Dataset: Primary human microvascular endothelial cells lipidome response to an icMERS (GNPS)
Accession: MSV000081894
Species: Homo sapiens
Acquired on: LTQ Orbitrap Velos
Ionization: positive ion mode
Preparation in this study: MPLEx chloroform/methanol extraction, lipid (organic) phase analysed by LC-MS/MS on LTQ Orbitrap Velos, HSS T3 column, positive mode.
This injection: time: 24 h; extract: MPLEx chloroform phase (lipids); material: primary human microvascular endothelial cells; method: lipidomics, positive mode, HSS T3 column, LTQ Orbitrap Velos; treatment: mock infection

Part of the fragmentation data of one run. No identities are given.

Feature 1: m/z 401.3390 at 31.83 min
384.4649 6
383.3685 100
365.3545 58
355.3286 8
345.2613 6
341.3589 3
303.3593 3
289.1327 3
275.2266 5
271.2296 6
257.2385 5
253.2195 6
247.2633 4
245.2973 3
239.2365 3
233.1570 4
231.2837 3
229.2611 4
219.2365 3
217.1719 3
215.1782 4
203.2091 4
189.2228 3
175.0830 6
173.2146 3
159.1698 4
149.1849 4
135.1682 3

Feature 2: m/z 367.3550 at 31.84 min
349.2157 27
339.2312 17
322.3097 57
311.1632 15
293.1549 11
283.1692 12
268.2984 10
197.0596 10
179.1790 12
177.1628 13
165.1631 24
163.1480 23
151.1479 28
149.1318 23
149.0600 9
139.1118 9
137.1322 50
135.1166 25
125.1320 11
125.0958 11
123.1165 100
121.1007 29
111.1164 43
109.1008 91
107.0850 15
99.0796 13
97.1006 62
95.0850 73

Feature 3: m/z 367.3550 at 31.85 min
350.2792 5
349.3277 100
340.2853 2
339.2129 5
331.3711 16
311.1551 13
309.2469 4
307.1736 2
293.2475 4
283.2372 3
255.2212 3
241.2558 2
225.1207 3
223.2662 2
207.2115 2
205.2539 3
191.2423 3
177.1801 3
165.1400 5
163.1763 4
151.1264 6
139.0174 3
137.1117 6
125.1633 2
111.1003 4
109.0603 4
97.1087 4
95.0442 4

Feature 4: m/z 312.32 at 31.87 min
295.2361 29
294.2928 100
271.2632 3
257.1737 10
254.7136 5
253.2814 12
252.2665 4
250.1560 3
236.2875 3
214.2328 8
213.1592 3
201.0584 4
196.1096 2
194.2441 4
191.1627 4
185.1663 3
182.1306 4
139.1659 4
125.1069 7
123.0925 3

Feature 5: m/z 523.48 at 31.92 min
506.4093 48
505.3960 100
491.4073 3
488.4700 3
487.5277 17
481.4696 3
478.3886 4
477.4915 16
467.1030 5
465.3755 22
463.3773 13
459.5489 3
449.4425 7
447.3765 2
435.5280 7
411.3664 3
410.3522 3
393.2893 5
365.1833 2
323.1942 2
312.2693 4
295.0503 4
255.1771 3
253.2101 4
221.0718 3
211.1552 2
193.1809 3
139.1665 2

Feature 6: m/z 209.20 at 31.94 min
206.1710 1
192.1652 1
191.0427 94
167.0264 45
151.1508 3
149.0056 100
135.1217 3
125.1383 1
123.0275 1
113.1487 2
95.1323 3

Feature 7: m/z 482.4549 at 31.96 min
482.4574 21
465.4171 100
464.4499 78
463.5325 15
452.5070 3
447.4781 22
446.5393 5
437.3913 9
436.5249 5
427.2134 44
425.4948 5
424.4503 5
423.3561 5
422.3483 5
408.3406 6
407.3781 4
399.2982 4
382.4429 4
365.3691 3
351.3460 4
339.3061 4
297.1923 6
283.2692 6
255.2904 8
227.1572 4
183.1307 6
171.1679 4
123.0891 3

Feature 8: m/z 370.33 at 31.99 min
353.3296 7
352.3236 100
342.3625 1
340.3816 23
339.3376 1
335.2741 1
334.3088 20
328.3262 10
324.3399 7
323.3457 5
322.3604 2
314.1502 2
310.3117 5
305.3730 2
244.1658 2
149.1280 2
127.0870 1
123.1141 2
121.0903 1
111.1095 2
109.0960 2
95.0833 2

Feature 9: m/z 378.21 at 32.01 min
361.4235 34
360.3727 100
359.7374 9
346.3315 10
334.4096 12
322.2055 56
321.2875 20
319.3829 7
318.3948 5
315.3407 6
305.2776 9
303.3687 4
276.3118 9
266.1083 14
251.2530 4
248.3052 8
240.1281 6
220.2641 5
215.2575 4
209.9999 7
207.2563 7
157.1434 9
149.1144 8
141.1224 5
126.0829 5
123.1409 12
115.1176 7
97.1308 9

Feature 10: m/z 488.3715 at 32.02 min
453.3349 10
345.2049 24
251.1635 95
233.1530 100
219.0647 5
215.1422 14
209.1529 27
207.1372 5
205.1583 53
195.1373 20
191.1425 17
187.1476 10
181.0854 10
177.0907 9
165.1633 12
163.1478 13
163.0748 5
153.0908 6
149.1321 8
149.0957 13
139.0752 6
135.1164 8
135.0800 16
123.1165 7
123.0802 5
121.1008 6
109.1009 7
107.0850 5

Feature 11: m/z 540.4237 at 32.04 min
540.4244 32
422.3991 1
366.3358 5
340.3200 100
300.2889 4
283.2626 9
123.1165 18
102.0908 1

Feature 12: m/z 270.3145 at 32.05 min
253.2035 8
252.2195 14
234.2826 3
155.1837 3
136.0633 3
113.0979 14
99.0361 22
85.1068 100
57.0025 36

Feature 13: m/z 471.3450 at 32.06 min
345.2055 27
251.1638 51
247.1690 16
233.1532 70
215.1427 16
209.1532 100
207.1375 23
205.1585 62
191.1429 25
189.1635 13
187.1478 22
181.1584 19
179.1429 12
177.1637 13
165.1635 88
163.1478 58
153.0908 28
151.1478 27
149.1323 13
149.0958 16
139.0752 26
135.1166 17
135.0803 19
123.1166 38
121.1009 21
109.1009 52
107.0852 16
95.0851 22

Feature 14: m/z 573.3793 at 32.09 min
556.3644 7
555.3882 100
538.4589 5
537.4961 3
531.4203 3
529.6238 2
528.4396 1
527.5495 2
526.5608 1
525.5112 1
522.5256 2
517.3416 9
516.4827 3
515.5377 10
513.4920 3
512.5260 2
499.4143 3
461.4193 8
459.3624 2
447.4408 2
443.2785 2
441.3430 2
383.4558 1
334.3363 1
307.3061 1
281.1965 1
270.3190 5
183.0973 2

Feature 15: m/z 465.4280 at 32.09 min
447.4186 100
429.4075 16
233.2254 4
205.1947 8
193.1945 5
191.1790 11
181.1582 4
179.1788 3
177.1634 9
167.1427 5
165.1634 10
163.1478 12
151.1477 36
149.1321 10
139.1115 9
137.1322 20
137.0958 7
135.1166 6
127.1113 6
125.1320 8
123.1165 35
121.1008 9
111.1164 19
111.0800 11
109.1008 47
107.0851 3
97.1007 17
95.0850 20

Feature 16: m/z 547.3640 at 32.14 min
539.0098 2
530.4974 100
529.5125 45
528.6129 7
515.5129 3
512.5671 3
511.3843 5
505.7746 1
502.5386 2
501.4618 2
491.3441 9
490.4417 3
487.5514 4
485.5044 1
484.5125 1
475.3735 4
473.5162 3
465.4359 1
463.5508 2
459.4377 2
435.4447 2
433.3033 1
431.4385 2
419.1982 3
417.4542 1
392.4067 2
363.3353 1
271.2881 2

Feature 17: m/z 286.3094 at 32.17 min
269.2476 24
268.3219 100
251.2175 1
250.2869 2
241.1894 1
240.1537 5
224.7701 3
223.1582 1
213.1007 3
202.0388 4
187.1683 4

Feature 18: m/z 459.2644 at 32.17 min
459.2634 9
403.2024 100
367.4119 5
366.4086 22
347.1396 43
339.3241 2
291.0776 6
212.2368 7
197.0359 2
137.0453 1
91.0537 3

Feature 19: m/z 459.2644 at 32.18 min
442.3730 3
441.4174 6
413.4212 1
403.2622 100
339.3794 1
291.3192 1

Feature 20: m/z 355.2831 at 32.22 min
337.3976 100
336.7710 6
327.3782 73
326.3683 4
324.3858 4
313.3554 6
300.2364 4
299.2286 64
295.2832 12
285.2648 15
283.2314 5
281.1268 9
271.0075 11
267.2159 14
257.3130 5
255.2735 5
243.2156 28
233.2041 10
229.1336 5
225.2341 4
199.2385 4
169.1891 4
151.1954 4
137.1566 7
131.0938 10
116.1318 5
112.1175 5
111.1503 6

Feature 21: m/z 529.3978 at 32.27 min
473.2801 83
455.2677 2
417.2178 100
361.1553 13
267.1139 13
211.0518 7
188.9672 1
119.9288 1

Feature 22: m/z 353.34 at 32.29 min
353.3391 100
335.3305 10
317.3200 8
297.1842 2
277.2881 4
193.1950 3
191.1790 11
179.1791 2
177.1635 4
167.1428 5
165.1632 4
163.1478 6
151.1478 14
149.1321 20
139.1117 3
137.1322 9
135.1165 5
127.1116 4
125.1322 7
125.0958 12
123.1165 18
121.1009 7
115.0752 3
111.1165 16
109.1008 29
107.0851 5
97.1007 15
95.0850 12

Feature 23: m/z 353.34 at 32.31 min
336.3245 21
335.3253 100
317.3094 54
297.2534 7
295.3005 4
279.2274 4
277.3384 7
233.1828 7
221.1894 4
205.1165 6
193.1647 7
191.1766 32
177.0876 9
167.1241 7
165.1518 8
163.1344 5
151.0406 11
149.1040 26
139.1632 6
137.1516 9
127.0907 5
125.1236 13
123.0775 18
111.0839 11
109.0902 16
97.0387 11
95.0948 12
81.0999 5

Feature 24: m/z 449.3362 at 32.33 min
432.3917 6
431.3863 100
413.4774 9
407.4329 4
404.2625 2
403.4310 4
393.1248 20
391.3610 18
389.3921 8
376.3380 3
375.3909 4
365.3246 3
337.3546 2
327.3267 3
323.2319 3
319.2076 2
309.2751 3
307.3175 3
305.3656 3
277.2874 2
233.0271 2
221.1349 5
219.2743 3
205.1911 2
181.2108 2
179.1196 3
137.1579 4
123.1400 10

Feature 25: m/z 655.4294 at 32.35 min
646.7236 4
644.0624 3
639.0990 2
638.3860 100
637.6651 36
610.6616 3
599.3024 14
598.3677 3
597.3670 11
595.6493 6
579.4015 3
567.5823 2
543.4084 2
539.4525 2
529.5732 3
525.4200 3
523.4162 4
427.2884 3
401.4902 3
369.3974 3
353.3827 2
341.3786 3
328.3278 13
295.3352 3
286.2715 3
281.2277 4
271.3178 6
239.1148 2

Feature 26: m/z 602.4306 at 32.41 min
594.0210 4
593.3042 11
585.4830 71
584.4647 50
583.5900 13
567.3672 5
566.6548 7
557.5857 14
556.6268 9
555.5651 5
546.4218 9
545.5877 4
544.4622 5
543.4510 9
542.4631 5
529.5379 5
527.4044 4
515.3372 100
514.4766 6
502.3964 4
462.4488 4
441.4005 5
321.2564 4
318.9935 5
314.2049 5
313.2848 5
270.3372 37
265.1960 4

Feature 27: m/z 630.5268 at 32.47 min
615.5148 2
613.5178 2
612.5563 3
595.2916 1
558.5545 1
519.4015 12
518.4366 100
517.5613 4
501.4900 2
477.4380 2
476.4097 11
475.4234 8
389.3091 1
364.3745 2
363.2855 3
342.3332 3
341.2906 5
270.3198 4

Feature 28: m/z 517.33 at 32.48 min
517.3365 28
499.3315 1
474.3027 1
461.2722 94
460.2682 22
459.2668 1
443.2696 14
405.2088 100
404.2057 55
403.2025 8
387.2073 14
349.1462 8
348.1435 8
347.1421 2
331.1440 2
310.2821 1
227.2001 5

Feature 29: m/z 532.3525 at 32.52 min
513.4214 6
480.8336 3
476.2588 35
475.2490 8
464.8223 2
458.2884 9
434.2505 5
420.1995 100
419.1960 34
402.2196 4
384.0352 3
378.1907 4
364.1705 24
363.1673 14
293.2049 6
292.2000 7
256.9592 3
213.0298 6
137.9927 3
135.9137 2
109.1009 4

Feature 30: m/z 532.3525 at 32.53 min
517.5061 1
515.4672 9
514.4841 25
513.5011 2
500.5063 1
497.4064 2
487.2365 3
477.4115 2
476.3225 100
475.3308 17
473.5408 1
469.3650 2
458.3396 1
420.2698 8
419.1770 3
377.3426 1

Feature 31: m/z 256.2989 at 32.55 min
239.2418 100
238.1747 51
228.2813 2
221.2405 71
220.2567 4
201.1469 9
200.2110 2
182.2001 1
181.1830 2
172.1976 1
165.1359 1
157.0827 5
156.2052 1
155.1722 2
151.1928 1
139.1842 1
132.9838 1
129.1325 4
95.0969 2
69.0646 3

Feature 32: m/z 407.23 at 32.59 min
389.3867 65
388.4120 5
371.3814 9
363.3795 3
361.3467 2
351.2469 10
349.3683 10
337.3040 2
323.3870 2
295.0762 100
277.1197 6
253.2584 2
249.1638 2
247.2447 3
239.2448 2
233.2175 3
207.1795 3
193.2232 3
191.1292 3
182.9817 45
177.1997 2
165.0790 8
163.2071 2
151.1084 7
137.1167 6
123.1250 13
111.1237 4
109.1199 7

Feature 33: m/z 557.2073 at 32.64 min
540.0750 100
538.7164 5
537.9193 1
501.3394 39
500.2885 2
445.3444 4
339.9824 11
295.0316 1
271.3406 1
183.1883 13

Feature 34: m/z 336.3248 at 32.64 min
336.3256 100
319.2988 76
301.2883 38
254.2470 4
240.2316 5
226.2162 4
189.1638 4
175.1476 4
170.1538 5
163.1474 4
161.1321 4
156.1380 5
151.1479 4
149.1320 6
147.1165 4
142.1223 5
137.1322 6
135.1167 8
133.1009 4
128.1066 6
123.1165 11
121.1009 7
114.0910 6
111.1165 7
109.1008 13
98.0960 4
97.1007 10
95.0850 13

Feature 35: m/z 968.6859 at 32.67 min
951.6349 15
769.6841 1
725.5859 1
613.2946 1
612.2388 7
595.1879 3
594.2089 21
575.6376 1
531.2794 2
487.4510 3
425.4356 1
359.2667 3
340.0549 2
283.2074 4
270.9968 2
255.1899 7
227.1742 100
199.2014 1

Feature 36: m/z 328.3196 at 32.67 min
328.3204 100
311.2941 3
310.3457 1
310.3100 3
298.3098 69
285.2978 1
280.2993 6
270.3152 2
267.2680 1
111.1164 1
97.1006 1

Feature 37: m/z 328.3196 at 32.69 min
310.3366 23
300.3062 6
299.3024 3
298.3392 100
293.3129 1
283.2865 1
282.3055 3
280.3461 6
267.3235 2
254.2404 2
253.1293 2
251.0798 2
226.2676 1

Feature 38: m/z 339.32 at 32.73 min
322.3646 7
321.3666 100
309.3814 3
303.3215 28
283.2718 8
281.1920 3
269.2773 3
265.2414 6
255.1892 5
247.2918 5
227.2881 4
225.2830 6
223.1837 3
219.2463 4
205.1772 3
197.2423 3
181.1516 3
153.1157 2
151.1565 4
149.0964 3
139.1749 3
137.1493 3
135.1339 5
123.1108 6
109.0977 7
97.1074 7
83.1073 3
81.0833 4

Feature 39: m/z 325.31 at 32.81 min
307.2986 100
293.2935 6
289.2886 12
283.3186 16
282.3148 32
268.2634 4
240.2316 5
177.1635 6
163.1478 11
151.1478 6
149.1323 17
139.1118 8
137.1321 12
135.1166 22
135.0800 12
125.1318 4
125.0958 7
123.1166 26
121.1008 22
111.1163 17
111.0803 12
109.1008 40
107.0851 12
99.0802 6
97.1007 32
97.0642 13
95.0850 51
93.0697 8

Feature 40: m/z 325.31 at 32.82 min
308.3264 7
307.2683 100
289.3004 36
284.2729 3
283.3461 8
280.1690 5
269.2434 6
267.2526 7
257.2395 14
255.2564 5
241.2832 4
227.2614 4
207.2495 4
193.2274 4
191.2404 5
165.1688 4
163.1540 7
149.1661 6
139.1621 5
137.1365 7
135.1616 7
123.1232 9
121.1617 4
111.1184 5
109.0954 5
97.0980 4
95.1199 7
83.0731 4

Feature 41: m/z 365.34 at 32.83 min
365.3402 100
347.3296 17
329.3190 5
323.3294 9
307.2981 9
289.2887 10
284.2949 6
197.1536 4
183.1377 4
179.1793 5
165.1632 6
161.1325 4
155.1064 14
151.1480 10
151.1113 4
149.1321 5
137.1321 14
137.0956 5
135.1163 4
125.1324 5
123.1165 22
121.1009 7
113.0593 12
111.1164 11
109.1008 20
99.0796 4
97.1008 9
95.0850 9

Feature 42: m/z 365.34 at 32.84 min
348.3107 6
347.3321 100
329.3553 28
323.2246 7
319.3460 6
309.2071 9
307.3599 17
295.3071 9
284.3150 5
267.3108 6
263.2845 5
239.1962 6
235.2050 4
225.2544 5
221.2425 5
211.1623 4
207.2020 6
197.0890 6
193.1786 5
181.2188 5
179.1375 7
165.2097 7
151.1454 8
139.1437 4
137.1671 8
125.0816 5
123.0556 12
109.0392 6

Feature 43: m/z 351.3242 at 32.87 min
351.3235 84
333.3146 64
315.3044 22
249.2211 23
235.2056 15
225.1849 15
221.1900 20
207.1741 29
197.1534 17
193.1583 20
189.1636 16
183.1378 74
179.1793 32
179.1429 28
165.1637 33
165.1271 30
155.1067 17
151.1479 50
151.1116 16
141.0909 30
137.1324 100
137.0960 21
123.1166 83
113.0595 31
111.1165 35
109.1009 79
97.1008 38
95.0851 60

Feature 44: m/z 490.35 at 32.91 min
474.4074 1
473.3867 100
472.4952 18
455.3175 10
454.3291 1
434.4084 3
433.4229 2
432.4476 2
431.5222 2
430.4709 1
378.2885 3
329.1967 6
273.2309 3
151.1668 4

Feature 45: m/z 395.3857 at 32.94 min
251.2364 4
233.2262 6
207.2100 5
205.1949 6
193.1947 9
191.1792 16
179.1788 5
177.1632 10
169.1581 8
165.1631 22
163.1478 11
151.1477 60
149.1320 24
141.1271 5
137.1321 45
135.1165 16
127.1115 17
125.1320 12
125.0960 5
123.1165 83
121.1008 15
113.0952 5
111.1164 50
109.1008 100
107.0849 8
99.0800 5
97.1007 53
95.0850 48

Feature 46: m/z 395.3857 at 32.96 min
378.3708 4
377.3723 100
359.3440 21
354.3604 9
351.4133 10
339.3636 7
335.2594 13
293.2978 5
267.2259 5
253.2255 5
251.1966 4
235.2683 6
233.2468 7
207.2005 4
191.1938 8
179.1651 7
167.1254 4
165.1552 13
151.1167 27
149.1525 5
139.1743 5
137.1333 12
125.0919 7
123.0637 14
111.1309 9
109.1107 17
97.1086 7
95.1070 9

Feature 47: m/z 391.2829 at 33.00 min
335.3398 3
321.3964 2
293.3605 2
289.3534 1
279.1769 85
275.2436 3
261.1612 11
251.2292 1
247.3042 1
237.2301 1
233.1337 3
223.2104 1
205.2322 1
167.0513 20
149.0313 100
113.1276 30

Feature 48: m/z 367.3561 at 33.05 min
367.3540 100
349.3470 26
339.2295 16
331.3362 13
322.3087 20
311.1631 28
309.3137 16
283.1678 12
205.1949 14
191.1790 13
179.1792 12
165.1632 21
163.1476 31
151.1478 22
149.1324 23
139.1115 16
137.1321 43
135.1162 23
129.0908 19
125.1322 26
123.1166 80
121.1007 29
111.1163 47
111.0800 18
109.1008 78
99.0800 16
97.1007 57
95.0850 59

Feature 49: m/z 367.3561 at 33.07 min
349.3839 100
340.3480 3
339.1853 6
331.3430 21
321.3516 2
311.2729 12
310.3466 2
309.2936 13
307.3664 2
291.3226 4
269.3308 3
255.2713 2
247.2882 2
241.2629 2
207.1861 3
205.2414 5
191.1899 4
167.1557 3
163.2029 4
157.2004 2
151.1982 3
149.1657 2
137.1704 9
129.1087 2
109.1166 4
99.1306 3
97.1170 5
95.0968 5

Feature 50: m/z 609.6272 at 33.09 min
601.3829 2
598.2504 6
593.5015 5
592.5197 15
591.5968 19
590.8456 3
577.3668 2
574.4412 3
573.5496 3
565.5610 2
563.3799 2
554.3380 5
553.3225 35
551.5768 3
549.5767 4
546.5803 2
535.6295 2
533.5741 2
526.7471 2
497.5183 2
479.3955 2
449.3864 2
355.0370 22
312.3700 100
298.3392 11
292.3053 2
283.3090 2
227.2805 4

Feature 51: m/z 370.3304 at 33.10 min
353.4181 10
352.3769 100
340.3603 5
335.3319 4
334.3417 18
328.3429 10
324.3282 5
323.3457 4
305.3141 2
244.1243 2
243.1933 1
149.0880 2
109.1443 3
97.1201 3
95.0990 2
83.0880 1
81.0979 1
